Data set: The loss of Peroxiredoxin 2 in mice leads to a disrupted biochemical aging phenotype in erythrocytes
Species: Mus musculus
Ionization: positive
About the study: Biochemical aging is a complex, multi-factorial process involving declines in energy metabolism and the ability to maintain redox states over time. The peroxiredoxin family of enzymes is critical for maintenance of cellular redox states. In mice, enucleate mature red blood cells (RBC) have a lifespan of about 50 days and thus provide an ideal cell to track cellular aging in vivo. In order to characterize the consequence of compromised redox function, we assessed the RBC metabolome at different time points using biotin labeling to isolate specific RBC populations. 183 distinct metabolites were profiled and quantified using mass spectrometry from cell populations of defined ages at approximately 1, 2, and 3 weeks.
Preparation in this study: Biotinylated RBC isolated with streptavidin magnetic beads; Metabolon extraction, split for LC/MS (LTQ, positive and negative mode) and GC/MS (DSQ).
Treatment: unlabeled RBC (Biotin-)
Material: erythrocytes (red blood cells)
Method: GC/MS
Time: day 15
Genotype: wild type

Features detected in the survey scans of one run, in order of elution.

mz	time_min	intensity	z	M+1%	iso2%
295.1	14.01	5.8e4	-	-	-
190.8	14.01	1.8e5	-	-	-
129.1	14.01	8.7e4	-	-	-
145.5	14.01	6.5e4	-	-	-
266.7	14.02	5.9e4	-	-	-
299.1	14.02	1.1e5	-	-	-
132.7	14.02	1.1e5	-	-	-
267.1	14.03	1.1e5	-	-	-
343.1	14.03	6.2e4	-	-	-
95.7	14.04	9.3e4	-	-	-
55.1	14.04	7.9e4	-	-	-
56.1	14.04	6.0e4	-	-	-
77.1	14.04	7.4e4	-	-	-
355.1	14.04	6.5e4	-	-	-
119.1	14.04	6.4e4	-	-	-
190.7	14.05	1.1e5	-	-	-
221.1	14.06	8.1e4	-	-	-
192.2	14.06	7.9e4	-	-	-
429.1	14.07	1.0e5	-	-	-
326.8	14.07	5.8e4	-	-	-
95.2	14.07	7.4e4	-	-	-
132.7	14.08	1.1e5	-	-	-
58.9	14.08	7.6e4	-	-	-
415.2	14.09	5.9e4	-	-	-
280.6	14.09	1.2e5	-	-	-
146.7	14.09	1.3e5	-	-	-
149.2	14.09	8.1e4	-	-	-
203.9	14.09	7.3e4	-	-	-
97.0	14.10	6.9e4	-	-	-
343.0	14.10	6.7e4	-	-	-
72.4	14.10	1.5e5	-	-	-
115.1	14.11	7.6e4	-	-	-
206.4	14.12	2.4e5	-	-	-
117.1	14.12	6.1e4	-	-	-
132.2	14.12	6.0e4	-	-	-
204.6	14.12	5.9e4	-	-	-
210.3	14.12	6.7e4	-	-	-
401.3	14.12	5.8e4	-	-	-
93.0	14.13	6.5e4	-	-	-
220.8	14.14	6.2e4	-	-	-
77.0	14.15	7.3e4	-	-	-
280.5	14.15	1.9e5	-	-	-
265.0	14.15	1.0e5	-	-	-
295.2	14.15	6.2e4	-	-	-
165.1	14.15	5.8e4	-	-	-
55.1	14.16	8.6e4	-	-	-
343.0	14.16	7.7e4	-	-	-
177.2	14.16	6.0e4	-	-	-
190.5	14.17	8.9e4	-	-	-
57.2	14.17	6.8e4	-	-	-
249.0	14.19	7.1e4	-	-	-
131.1	14.19	6.1e4	-	-	-
145.3	14.19	6.0e4	-	-	-
221.2	14.19	1.2e5	-	-	-
146.5	14.19	1.1e5	-	-	-
192.1	14.20	9.2e4	-	-	-
135.1	14.21	7.9e4	-	-	-
324.3	14.21	7.0e4	-	-	-
132.6	14.21	8.0e4	-	-	-
133.3	14.21	7.3e4	-	-	-
253.1	14.21	6.2e4	1	22	-
283.2	14.22	1.2e5	-	-	-
192.6	14.22	6.3e4	-	-	-
280.6	14.23	7.8e4	-	-	-
190.7	14.23	9.0e4	-	-	-
135.1	14.23	6.6e4	-	-	-
145.1	14.23	5.8e4	-	-	-
401.3	14.24	7.8e4	-	-	-
146.8	14.24	2.3e5	-	-	-
96.5	14.24	1.1e5	-	-	-
264.8	14.24	9.0e4	-	-	-
415.1	14.24	6.9e4	-	-	-
313.2	14.25	7.0e4	-	-	-
149.2	14.26	8.8e4	-	-	-
430.2	14.26	6.1e4	-	-	-
177.2	14.27	8.5e4	-	-	-
72.4	14.28	1.6e5	-	-	-
95.3	14.28	8.7e4	-	-	-
134.1	14.28	6.1e4	-	-	-
284.1	14.28	5.9e4	-	-	-
220.7	14.29	8.9e4	-	-	-
161.1	14.29	5.9e4	-	-	-
401.1	14.30	6.8e4	-	-	-
205.0	14.30	1.4e5	-	-	-
387.2	14.30	6.4e4	-	-	-
193.3	14.31	1.2e5	-	-	-
177.0	14.31	8.8e4	-	-	-
204.3	14.31	8.5e4	-	-	-
280.4	14.32	1.0e5	-	-	-
283.0	14.32	1.0e5	-	-	-
72.1	14.32	1.7e5	-	-	-
269.0	14.32	6.8e4	-	-	-
328.1	14.32	5.8e4	-	-	-
283.2	14.34	9.6e4	-	-	-
67.1	14.34	5.9e4	-	-	-
355.2	14.34	1.3e5	-	-	-
132.6	14.34	1.0e5	-	-	-
93.1	14.34	7.7e4	-	-	-
249.2	14.35	6.5e4	-	-	-
203.4	14.35	6.2e4	-	-	-
